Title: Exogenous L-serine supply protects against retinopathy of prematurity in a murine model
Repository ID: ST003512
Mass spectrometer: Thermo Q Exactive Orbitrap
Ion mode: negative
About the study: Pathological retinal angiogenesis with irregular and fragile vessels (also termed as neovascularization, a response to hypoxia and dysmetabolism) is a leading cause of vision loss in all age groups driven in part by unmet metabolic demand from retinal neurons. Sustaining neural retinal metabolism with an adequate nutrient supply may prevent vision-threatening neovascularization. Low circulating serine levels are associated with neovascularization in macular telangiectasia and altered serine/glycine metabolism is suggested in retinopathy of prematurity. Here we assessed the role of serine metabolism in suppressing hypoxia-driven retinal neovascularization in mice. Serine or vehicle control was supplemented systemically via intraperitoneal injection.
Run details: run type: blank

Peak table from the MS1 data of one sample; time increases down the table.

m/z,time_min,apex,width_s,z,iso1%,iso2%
114.935,12.03,2.5e5,19,-,-,-
174.953,12.03,1.1e5,199,-,-,-
155.946,12.03,8.8e4,199,1,12,-
156.943,12.08,3.7e4,12,-,-,-
145.060,12.12,4.1e4,12,-,-,-
114.935,12.17,2.3e5,10,-,-,-
341.108,12.19,3.7e4,12,1,11,-
138.969,12.24,1.3e5,8,-,-,-
183.999,12.24,4.7e4,138,-,-,-
485.133,12.24,3.7e4,18,1,21,10
499.149,12.24,3.7e4,20,1,21,12
234.913,12.33,4.4e5,30,-,-,-
252.923,12.33,3.2e5,30,-,-,-
312.890,12.33,1.3e5,30,-,-,-
330.900,12.33,6.8e4,30,1,15,10
174.946,12.35,1.1e6,30,-,-,-
235.912,12.35,4.1e4,30,1,20,-
114.935,12.40,2.6e5,44,-,-,-
254.912,12.45,6.0e5,23,-,-,-
334.879,12.45,9.6e4,21,-,-,-
216.927,12.45,9.5e4,28,-,-,-
374.846,12.45,4.8e4,23,-,-,-
314.904,12.45,4.3e4,23,-,-,-
394.845,12.45,4.2e4,19,-,-,-
356.860,12.45,4.0e4,26,-,-,-
292.922,12.45,3.4e4,18,-,-,-
118.997,12.45,3.3e4,34,-,-,-
78.958,12.47,1.3e6,29,-,-,-
236.902,12.47,3.0e5,23,-,-,-
176.935,12.47,2.3e5,13,-,-,-
296.868,12.47,6.4e4,23,-,-,-
96.968,12.49,1.7e6,29,-,-,-
196.893,12.49,6.0e4,26,-,-,-
194.945,12.51,3.5e5,23,-,-,-
314.879,12.51,2.5e5,23,-,-,-
133.013,12.51,5.9e4,16,-,-,-
276.894,12.54,4.0e4,30,-,-,-
145.051,12.58,1.1e5,10,-,-,-
131.035,12.58,1.1e5,7,-,-,-
107.043,12.58,5.2e4,30,-,-,-
122.035,12.58,5.1e4,15,-,-,-
90.009,12.58,4.3e4,7,-,-,-
362.050,12.61,9.3e4,12,1,10,-
175.945,12.61,3.8e4,30,-,-,-
165.039,12.65,3.6e4,20,-,-,-
274.871,12.65,3.2e4,25,-,-,-
194.905,12.70,1.2e5,106,-,-,-
88.987,12.70,9.3e4,15,-,-,-
348.902,12.72,3.7e4,28,-,-,-
191.018,12.72,3.1e4,37,-,-,-
80.964,12.72,3.1e4,45,-,-,-
270.924,12.74,7.0e4,8,-,-,-
216.918,12.74,5.7e4,5,-,-,-
254.903,12.76,1.2e5,19,-,-,-
79.956,12.76,8.0e4,4,-,-,-
236.892,12.76,5.9e4,19,-,-,-
96.976,12.79,1.1e5,17,-,-,-
98.963,12.81,2.0e5,16,-,-,-
96.959,12.83,2.5e7,16,-,-,-
194.926,12.83,6.7e6,16,-,-,-
98.954,12.83,1.3e6,16,-,-,-
196.922,12.83,5.5e5,16,-,-,-
97.958,12.83,1.5e5,16,-,-,-
79.956,12.83,1.4e5,13,-,-,-
236.882,12.83,1.0e5,13,-,-,-
195.925,12.83,8.6e4,16,-,-,-
176.915,12.85,8.4e4,16,-,-,-
216.908,12.88,5.2e5,17,-,-,-
96.976,12.88,2.1e5,11,-,-,-
194.876,12.88,4.5e4,11,-,-,-
96.976,12.90,1.4e5,13,-,-,-
330.841,12.90,6.4e4,15,-,-,-
196.884,12.90,4.9e4,16,-,-,-
196.930,12.92,8.1e4,15,-,-,-
254.893,12.92,7.9e4,13,-,-,-
232.882,12.92,5.6e4,17,-,-,-
96.976,12.94,2.8e5,13,-,-,-
96.941,12.94,2.4e5,17,-,-,-
336.858,12.94,8.2e4,16,-,-,-
259.838,12.94,5.1e4,15,-,-,-
218.904,12.94,4.4e4,16,-,-,-
174.936,12.96,1.6e6,20,-,-,-
156.925,12.96,5.7e4,17,-,-,-
118.941,12.99,9.7e4,19,-,-,-
175.936,12.99,7.2e4,20,-,-,-
194.935,13.01,7.3e4,7,-,-,-
252.914,13.03,1.2e5,16,-,-,-
270.924,13.03,8.6e4,15,-,-,-
216.918,13.03,5.3e4,10,-,-,-
254.912,13.06,5.1e4,21,-,-,-
348.902,13.06,4.6e4,12,1,15,14
288.949,13.08,4.1e4,11,-,-,-
88.987,13.10,4.8e5,12,1,1,-
140.010,13.12,3.1e5,11,1,2,-
114.935,13.12,2.3e5,107,-,-,-
217.988,13.15,4.9e4,15,-,-,-
174.946,13.19,4.5e5,40,-,-,-
133.013,13.19,4.4e4,74,-,-,-
234.913,13.28,2.2e5,41,-,-,-
330.900,13.28,4.1e4,39,-,-,-
252.923,13.31,1.7e5,39,-,-,-
312.890,13.31,7.0e4,39,-,-,-
485.133,13.31,3.8e4,70,1,20,-
183.999,13.42,4.5e4,76,-,-,-
499.149,13.42,3.6e4,72,-,-,-
131.035,13.58,1.1e5,11,-,-,-
90.009,13.58,4.3e4,7,-,-,-
611.144,13.63,1.2e5,8,1,26,7
111.007,13.65,7.6e4,33,-,-,-
191.018,13.68,8.7e5,37,1,5,-
195.050,13.90,6.1e4,213,-,-,-
155.946,13.97,5.5e4,40,-,-,-
328.045,14.09,1.1e5,11,1,16,-
156.943,14.18,3.5e4,25,-,-,-
109.039,14.25,1.3e5,29,-,-,-
132.055,14.25,1.3e5,18,1,5,-
131.035,14.25,1.2e5,24,1,5,14
91.029,14.25,8.3e4,21,-,-,-
121.051,14.25,8.1e4,21,-,-,-
163.061,14.25,7.9e4,21,-,-,-
90.009,14.25,6.5e4,6,-,-,-
130.040,14.25,6.5e4,15,-,-,-
157.051,14.25,6.3e4,18,1,7,-
122.035,14.25,6.1e4,19,-,-,-
120.055,14.25,5.7e4,19,-,-,-
133.051,14.25,5.6e4,19,-,-,-
148.050,14.25,5.4e4,18,-,-,-
136.050,14.25,4.9e4,18,-,-,-
171.066,14.25,4.7e4,22,-,-,-
118.040,14.25,4.4e4,28,-,-,-
159.066,14.25,4.4e4,17,-,-,-
92.024,14.25,4.3e4,35,-,-,-
134.035,14.25,4.0e4,24,-,-,-
175.061,14.25,3.2e4,11,-,-,-
156.943,14.27,3.9e4,6,-,-,-
108.019,14.41,3.1e4,21,-,-,-
156.943,14.59,4.2e4,32,-,-,-
156.943,14.62,4.3e4,14,-,-,-
240.870,14.87,4.7e4,14,-,-,-
238.869,14.87,3.1e4,10,-,-,-
112.936,14.89,2.3e5,14,-,-,-
195.905,15.12,6.3e4,99,1,9,-
116.927,15.14,6.7e5,84,-,-,-
194.905,15.14,5.8e5,61,-,-,-
117.927,15.14,6.0e4,27,1,7,-
272.882,15.14,3.9e4,48,-,-,-
165.018,15.14,3.8e4,37,-,-,-
209.008,15.14,3.3e4,11,-,-,-
237.906,15.21,4.3e4,17,-,-,-
120.019,15.60,3.2e4,468,-,-,-
320.061,15.65,3.1e5,8,1,12,-
302.051,15.65,1.7e5,8,-,-,-
342.043,15.67,6.3e4,10,1,11,-
240.050,15.67,4.9e4,8,1,14,-
114.935,15.81,2.1e5,319,-,-,-
94.962,16.04,3.2e4,55,-,-,-
134.972,16.09,4.3e4,164,-,-,-
233.923,16.18,5.8e4,128,-,-,-
162.959,16.18,3.2e4,141,-,-,-
194.939,16.25,1.2e5,160,-,-,-
166.982,16.27,2.6e5,164,-,-,-
156.943,16.27,5.8e4,95,-,-,-
234.920,16.27,3.9e4,136,-,-,-
256.960,16.38,3.5e4,54,-,-,-
172.957,16.41,2.6e6,168,-,-,-
154.946,16.41,1.4e6,168,-,-,-
232.924,16.41,4.3e5,128,-,-,-
310.901,16.41,8.8e4,129,-,-,-
178.982,16.41,3.6e4,44,-,-,-
94.996,16.41,3.2e4,10,-,-,-
196.993,16.43,2.8e5,158,1,4,-
173.956,16.43,2.3e5,164,-,-,-
174.953,16.43,1.4e5,162,-,-,-
292.890,16.43,1.4e5,129,-,-,-
155.946,16.43,1.1e5,153,1,13,-
312.890,16.57,7.2e4,7,-,-,-
330.901,16.57,4.6e4,7,-,-,-
78.958,16.59,2.5e5,4,-,-,-
96.968,16.59,1.4e5,82,-,-,-
135.944,16.61,1.1e5,22,-,-,-
276.838,16.61,3.8e4,23,-,-,-
311.168,16.63,7.8e5,33,1,17,4
339.199,16.63,5.4e5,30,1,19,4
276.846,16.63,9.5e4,22,-,-,-
126.904,16.63,7.9e4,936,-,-,-
420.842,16.63,5.1e4,9,-,-,-
238.891,16.66,2.0e7,13,1,0,2
316.868,16.66,1.7e6,8,1,4,3
260.873,16.66,8.0e5,22,-,-,-
325.183,16.66,7.4e5,31,1,17,4
158.924,16.66,7.1e5,15,-,-,-
394.845,16.66,5.1e5,15,1,9,5
298.857,16.66,4.8e5,8,-,-,-
191.018,16.66,4.2e5,28,1,6,1
297.152,16.66,3.2e5,33,-,-,-
376.835,16.66,3.1e5,11,1,9,7
478.790,16.66,2.8e5,8,-,-,-
118.941,16.66,2.4e5,13,-,-,-
174.936,16.66,1.5e5,13,-,-,-
500.772,16.66,1.2e5,9,-,-,-
